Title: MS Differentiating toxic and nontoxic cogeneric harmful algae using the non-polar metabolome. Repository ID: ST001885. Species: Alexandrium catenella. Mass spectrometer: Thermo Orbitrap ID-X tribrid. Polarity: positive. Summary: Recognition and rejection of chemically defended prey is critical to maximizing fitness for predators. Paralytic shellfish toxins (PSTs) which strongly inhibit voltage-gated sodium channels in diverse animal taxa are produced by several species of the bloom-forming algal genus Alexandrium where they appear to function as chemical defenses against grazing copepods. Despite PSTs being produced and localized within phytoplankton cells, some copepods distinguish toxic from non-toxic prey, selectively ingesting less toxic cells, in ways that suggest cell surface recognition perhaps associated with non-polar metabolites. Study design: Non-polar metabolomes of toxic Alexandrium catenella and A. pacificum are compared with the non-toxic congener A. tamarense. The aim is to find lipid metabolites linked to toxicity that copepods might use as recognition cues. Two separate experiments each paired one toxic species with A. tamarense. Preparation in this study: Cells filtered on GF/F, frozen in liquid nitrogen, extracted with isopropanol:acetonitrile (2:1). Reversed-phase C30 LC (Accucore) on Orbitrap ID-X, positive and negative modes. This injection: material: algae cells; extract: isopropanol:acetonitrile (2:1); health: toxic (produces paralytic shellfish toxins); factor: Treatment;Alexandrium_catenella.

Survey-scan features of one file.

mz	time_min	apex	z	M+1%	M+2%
488.287	0.86	1.7e6	-	-	-
286.198	0.86	3.9e5	-	-	-
474.271	0.87	1.8e6	1	25	-
309.227	0.87	4.7e5	1	19	-
580.288	0.89	7.4e5	1	29	-
552.257	0.89	4.5e5	1	33	-
171.149	0.90	1.8e6	1	11	-
345.272	0.90	1.1e6	1	21	-
351.180	0.90	4.4e5	1	23	-
343.259	0.91	4.8e5	1	23	-
275.139	0.91	4.1e5	1	19	-
396.238	0.92	6.5e5	1	24	-
257.128	0.92	6.4e5	1	17	-
572.400	0.93	6.3e5	2	59	-
484.348	0.94	1.4e6	2	49	-
528.374	0.94	1.1e6	2	63	-
550.387	0.94	8.1e5	2	80	-
994.688	0.94	7.9e5	1	57	15
594.414	0.94	4.4e5	1	16	-
950.662	0.95	1.6e6	1	47	12
506.361	0.95	1.3e6	2	62	-
462.335	0.95	1.0e6	2	55	-
451.165	0.95	4.3e5	1	15	-
818.584	0.96	4.4e6	1	43	11
774.558	0.96	4.4e6	1	42	11
730.531	0.96	3.6e6	1	37	9
862.610	0.96	3.4e6	1	49	11
906.636	0.96	2.5e6	1	46	13
686.505	0.96	2.4e6	1	35	7
440.322	0.96	5.6e5	2	46	-
442.337	0.96	3.8e5	1	20	-
642.479	0.97	1.3e6	1	39	7
619.479	0.97	1.2e6	1	35	11
598.453	0.97	6.9e5	1	32	-
554.426	0.97	3.8e5	1	29	-
1569.075	0.97	6.3e5	1	100	50
1552.049	0.97	3.9e5	1	100	54
588.374	0.98	2.1e6	1	33	6
273.123	0.98	4.6e5	1	19	-
228.196	0.98	3.8e5	-	-	-
343.188	1.01	9.7e5	1	14	-
578.369	1.04	5.9e5	1	37	-
594.364	1.05	5.7e5	1	42	-
177.055	1.05	4.7e5	1	9	-
393.286	1.08	3.4e6	1	23	2
421.317	1.08	2.3e6	1	26	4
376.259	1.08	2.0e6	1	24	-
271.144	1.09	9.3e5	1	21	-
269.295	1.09	1.6e6	1	17	-
225.196	1.09	1.2e6	1	13	-
273.160	1.09	4.5e5	1	17	-
682.395	1.10	5.0e5	1	41	12
710.426	1.10	4.8e5	1	47	-
708.411	1.10	4.0e5	1	43	-
558.385	1.11	4.4e5	1	34	-
470.332	1.12	6.2e5	1	24	-
514.359	1.12	5.5e5	1	39	-
332.316	1.12	5.0e5	-	-	-
426.306	1.12	4.8e5	1	21	-
702.494	1.14	1.4e6	1	45	9
488.301	1.14	6.2e5	1	35	-
442.259	1.14	6.0e5	1	31	-
397.201	1.14	5.9e5	1	23	-
516.332	1.15	1.7e6	1	30	5
437.193	1.15	1.5e6	1	31	-
459.249	1.15	1.1e6	-	-	-
486.266	1.15	7.3e5	1	28	-
503.312	1.16	8.5e5	1	28	-
244.264	1.17	9.5e5	1	17	-
271.144	1.18	6.4e5	-	-	-
662.463	1.18	5.2e5	1	49	11
542.390	1.18	5.0e5	2	50	-
432.251	1.19	2.8e6	1	24	-
387.193	1.19	1.7e6	1	19	-
474.298	1.19	8.6e5	1	27	-
488.314	1.19	6.0e5	1	34	-
520.377	1.19	4.7e5	2	59	-
802.589	1.20	9.9e5	1	46	13
332.316	1.20	9.1e5	1	20	-
890.641	1.20	8.4e5	1	53	15
934.667	1.20	8.0e5	1	49	14
978.693	1.20	4.6e5	1	57	18
498.364	1.20	4.0e5	2	55	-
846.615	1.21	1.0e6	1	45	11
758.563	1.21	9.0e5	1	39	11
714.536	1.21	6.6e5	1	36	10
670.510	1.21	4.2e5	1	35	7
695.325	1.22	1.0e6	1	39	9
217.159	1.23	6.9e5	1	15	-
372.274	1.23	6.0e5	1	29	-
958.552	1.23	5.3e5	1	62	-
1069.716	1.23	5.0e5	1	49	18
508.327	1.24	2.5e6	1	31	5
244.264	1.25	1.0e6	1	18	-
271.144	1.26	2.1e6	1	19	1
437.193	1.26	1.0e6	1	27	-
724.442	1.26	5.5e5	1	43	14
346.256	1.26	4.5e5	1	18	-
528.374	1.27	4.1e5	1	34	-
361.342	1.27	3.9e5	1	18	-
